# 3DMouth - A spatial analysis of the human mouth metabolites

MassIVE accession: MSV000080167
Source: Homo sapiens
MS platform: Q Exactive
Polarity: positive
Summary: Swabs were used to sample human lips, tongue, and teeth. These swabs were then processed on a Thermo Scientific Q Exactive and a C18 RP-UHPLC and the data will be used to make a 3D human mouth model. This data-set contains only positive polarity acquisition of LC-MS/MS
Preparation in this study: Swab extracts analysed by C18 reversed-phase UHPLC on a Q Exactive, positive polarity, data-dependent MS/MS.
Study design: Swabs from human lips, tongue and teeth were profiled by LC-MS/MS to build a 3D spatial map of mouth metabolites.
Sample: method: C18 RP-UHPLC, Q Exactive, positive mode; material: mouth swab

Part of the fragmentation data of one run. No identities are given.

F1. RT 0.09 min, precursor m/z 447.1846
	81.8722 Th / 6
	99.0456 Th / 9
	103.0400 Th / 7
	111.0456 Th / 33
	125.0245 Th / 10
	129.0561 Th / 9
	155.0702 Th / 100
	168.0048 Th / 6
	169.0519 Th / 28
	173.0832 Th / 36
	215.0946 Th / 34
	217.1104 Th / 34
	231.0885 Th / 7
	417.9453 Th / 7
	431.7310 Th / 7
	444.0190 Th / 7

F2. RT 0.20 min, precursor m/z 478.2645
	83.0500 Th / 6
	98.0392 Th / 4
	111.0452 Th / 7
	141.9707 Th / 4
	155.0722 Th / 77
	156.0753 Th / 5
	164.8360 Th / 4
	173.0809 Th / 26
	193.9066 Th / 3
	217.1096 Th / 5
	248.2220 Th / 4
	257.7911 Th / 4
	366.3971 Th / 5
	389.1851 Th / 12
	433.2057 Th / 100
	434.2187 Th / 20
	478.2640 Th / 76

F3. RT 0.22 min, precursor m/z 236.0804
	84.9609 Th / 2
	87.0451 Th / 2
	90.9775 Th / 2
	111.0454 Th / 6
	155.0701 Th / 19
	163.0298 Th / 7
	169.9326 Th / 13
	173.0830 Th / 5
	183.9119 Th / 21
	185.9306 Th / 5
	193.1001 Th / 5
	201.9224 Th / 28
	203.9384 Th / 24
	213.9224 Th / 100
	214.0883 Th / 6
	214.9228 Th / 8
	217.1099 Th / 4
	219.9327 Th / 14
	231.9332 Th / 18
	236.0802 Th / 26

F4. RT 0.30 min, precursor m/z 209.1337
	83.0496 Th / 9
	101.0600 Th / 9
	103.0756 Th / 3
	111.0443 Th / 17
	114.0915 Th / 100
	115.0949 Th / 8
	129.0546 Th / 15
	149.0708 Th / 15
	155.0701 Th / 19
	158.1174 Th / 25
	160.0627 Th / 3
	166.1099 Th / 4
	167.1176 Th / 3
	173.0807 Th / 61
	174.0842 Th / 7
	175.0506 Th / 5
	175.0864 Th / 37
	176.0894 Th / 3
	192.0765 Th / 25
	192.1138 Th / 3
	193.0968 Th / 53
	194.1001 Th / 4

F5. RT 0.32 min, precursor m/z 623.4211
	114.0915 Th / 18
	158.1174 Th / 59
	159.1208 Th / 6
	289.2116 Th / 100
	290.2148 Th / 18

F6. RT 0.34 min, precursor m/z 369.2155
	114.0915 Th / 14
	132.1019 Th / 3
	158.1174 Th / 31
	159.1211 Th / 3
	176.1279 Th / 75
	177.1315 Th / 6
	194.0941 Th / 10
	196.0908 Th / 2
	202.1435 Th / 23
	203.1468 Th / 3
	238.1201 Th / 100
	239.1234 Th / 13
	240.1170 Th / 25
	289.2117 Th / 30
	290.2151 Th / 5
	369.2147 Th / 21

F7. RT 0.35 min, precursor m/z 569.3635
	114.0915 Th / 94
	115.0949 Th / 5
	158.1174 Th / 79
	159.1210 Th / 7
	245.1856 Th / 24
	246.1891 Th / 3
	289.2117 Th / 100
	290.2150 Th / 15

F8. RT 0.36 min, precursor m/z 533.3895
	114.0915 Th / 100
	115.0949 Th / 7
	158.1174 Th / 54
	159.1210 Th / 5
	245.1856 Th / 40
	246.1889 Th / 6
	289.2117 Th / 79
	290.2149 Th / 14

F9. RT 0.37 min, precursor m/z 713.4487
	114.0915 Th / 7
	158.1174 Th / 22
	176.1280 Th / 100
	177.1315 Th / 9
	202.1436 Th / 24
	203.1469 Th / 3
	289.2117 Th / 29
	290.2151 Th / 5
	333.2374 Th / 5

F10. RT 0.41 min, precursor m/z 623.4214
	114.0915 Th / 18
	158.1174 Th / 58
	159.1208 Th / 5
	289.2116 Th / 100
	290.2150 Th / 17

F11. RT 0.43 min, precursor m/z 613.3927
	114.0915 Th / 26
	158.1174 Th / 82
	159.1209 Th / 6
	231.0430 Th / 2
	289.2117 Th / 100
	290.2149 Th / 15

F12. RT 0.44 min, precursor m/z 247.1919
	114.0915 Th / 100
	115.0949 Th / 65
	116.0707 Th / 4
	116.0970 Th / 5
	116.1071 Th / 9
	158.1174 Th / 8
	159.1210 Th / 7

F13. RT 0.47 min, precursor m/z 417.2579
	111.0456 Th / 5
	114.0915 Th / 57
	129.0558 Th / 2
	155.0701 Th / 9
	158.1174 Th / 100
	159.1212 Th / 11
	167.1227 Th / 27
	173.0807 Th / 48
	174.0856 Th / 3
	193.0984 Th / 3
	210.1267 Th / 6
	289.2171 Th / 5
	417.2593 Th / 38

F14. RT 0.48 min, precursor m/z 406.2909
	114.0915 Th / 30
	115.0962 Th / 3
	155.0721 Th / 4
	158.1175 Th / 80
	159.1211 Th / 9
	289.2117 Th / 100
	290.2156 Th / 21
	389.1870 Th / 4

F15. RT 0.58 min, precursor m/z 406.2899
	114.0916 Th / 27
	115.0963 Th / 3
	155.0723 Th / 6
	158.1174 Th / 79
	159.1231 Th / 8
	173.0832 Th / 4
	289.2118 Th / 100
	290.2152 Th / 17
	389.1864 Th / 5

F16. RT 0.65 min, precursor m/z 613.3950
	114.0916 Th / 30
	158.1174 Th / 86
	159.1231 Th / 5
	289.2116 Th / 100
	290.2148 Th / 16

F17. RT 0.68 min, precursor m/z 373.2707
	114.0915 Th / 100
	115.0950 Th / 7
	129.0910 Th / 59
	130.0960 Th / 4
	158.1174 Th / 48
	159.1229 Th / 6
	247.0512 Th / 2
	329.1422 Th / 4
	373.2692 Th / 26

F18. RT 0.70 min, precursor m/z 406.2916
	114.0916 Th / 26
	155.0700 Th / 5
	158.1174 Th / 79
	159.1210 Th / 7
	289.1656 Th / 3
	289.2117 Th / 100
	290.2149 Th / 18
	389.1870 Th / 4

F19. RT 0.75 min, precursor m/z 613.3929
	114.0915 Th / 25
	158.1174 Th / 75
	159.1212 Th / 6
	289.1668 Th / 3
	289.2117 Th / 100
	290.2150 Th / 14

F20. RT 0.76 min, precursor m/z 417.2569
	114.0916 Th / 100
	129.0561 Th / 6
	155.0721 Th / 27
	158.1175 Th / 99
	159.1226 Th / 8
	167.1227 Th / 44
	173.0833 Th / 67
	192.0765 Th / 72
	193.0840 Th / 6
	209.1068 Th / 35
	245.1887 Th / 8
	289.0445 Th / 18
	289.2157 Th / 20
	297.1414 Th / 7
	333.9070 Th / 6
	389.0950 Th / 7
	417.2591 Th / 45

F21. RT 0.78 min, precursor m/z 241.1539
	90.9492 Th / 11
	112.0759 Th / 11
	113.9653 Th / 9
	114.0916 Th / 56
	130.9818 Th / 8
	138.9840 Th / 22
	154.9788 Th / 45
	156.9945 Th / 65
	158.1175 Th / 23
	158.1538 Th / 14
	172.9894 Th / 36
	175.0051 Th / 100
	176.0103 Th / 7
	191.0003 Th / 10
	193.0970 Th / 12
	197.0287 Th / 26
	198.0240 Th / 76
	199.0240 Th / 11
	200.9842 Th / 7
	218.9949 Th / 74
	219.9980 Th / 7
	237.0052 Th / 23

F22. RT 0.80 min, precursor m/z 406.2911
	114.0916 Th / 28
	155.0725 Th / 4
	158.1175 Th / 80
	159.1211 Th / 9
	263.0260 Th / 3
	289.2119 Th / 100
	290.2153 Th / 17
	389.1804 Th / 5

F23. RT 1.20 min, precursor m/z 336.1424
	114.0929 Th / 2
	118.9759 Th / 1
	214.0617 Th / 11
	215.1028 Th / 1
	319.1199 Th / 2
	336.1424 Th / 100

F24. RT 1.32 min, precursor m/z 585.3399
	114.0915 Th / 38
	123.0919 Th / 13
	149.0720 Th / 3
	158.1174 Th / 100
	159.1232 Th / 11
	193.0972 Th / 20
	219.0763 Th / 34
	245.1881 Th / 3
	341.1601 Th / 46
	342.1704 Th / 10
	585.3399 Th / 40

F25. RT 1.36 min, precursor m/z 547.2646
	114.0917 Th / 9
	155.0719 Th / 2
	158.1174 Th / 19
	277.1155 Th / 100
	278.1187 Th / 15
	293.1407 Th / 5

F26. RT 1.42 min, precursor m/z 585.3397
	114.0915 Th / 40
	123.0917 Th / 13
	149.0728 Th / 5
	158.1174 Th / 100
	159.1215 Th / 9
	193.0970 Th / 19
	219.0763 Th / 34
	220.0829 Th / 3
	245.1857 Th / 7
	341.1603 Th / 42
	342.1637 Th / 13
	585.3389 Th / 41

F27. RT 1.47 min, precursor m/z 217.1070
	83.0496 Th / 15
	83.0860 Th / 3
	85.0652 Th / 4
	87.0444 Th / 4
	89.0238 Th / 3
	89.0602 Th / 8
	101.0600 Th / 12
	111.0442 Th / 46
	112.0475 Th / 3
	113.0598 Th / 2
	114.0915 Th / 23
	127.0755 Th / 6
	129.0546 Th / 23
	155.0701 Th / 100
	156.0735 Th / 10
	162.1484 Th / 4
	173.0807 Th / 68
	174.0839 Th / 7
	194.9433 Th / 18
	195.9430 Th / 2
	199.0965 Th / 9
	217.1067 Th / 74

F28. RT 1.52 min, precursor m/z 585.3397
	114.0915 Th / 47
	123.0932 Th / 14
	149.0711 Th / 7
	158.1174 Th / 100
	159.1212 Th / 10
	193.0969 Th / 16
	194.1015 Th / 3
	219.0568 Th / 3
	219.0797 Th / 30
	220.0832 Th / 4
	245.1860 Th / 8
	341.1604 Th / 51
	342.1624 Th / 11
	585.3387 Th / 38

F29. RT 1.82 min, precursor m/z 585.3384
	114.0915 Th / 37
	115.0950 Th / 3
	123.0918 Th / 9
	149.0710 Th / 8
	158.1175 Th / 100
	159.1210 Th / 10
	193.0972 Th / 22
	219.0761 Th / 29
	220.0791 Th / 4
	245.1855 Th / 6
	305.1467 Th / 23
	341.1605 Th / 46
	342.1635 Th / 10
	585.3383 Th / 35

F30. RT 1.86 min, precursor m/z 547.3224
	87.0445 Th / 12
	114.0915 Th / 40
	155.0701 Th / 34
	156.0758 Th / 3
	158.1174 Th / 100
	159.1211 Th / 10
	259.1227 Th / 3
	303.1434 Th / 20
	304.1518 Th / 4
	547.3223 Th / 35
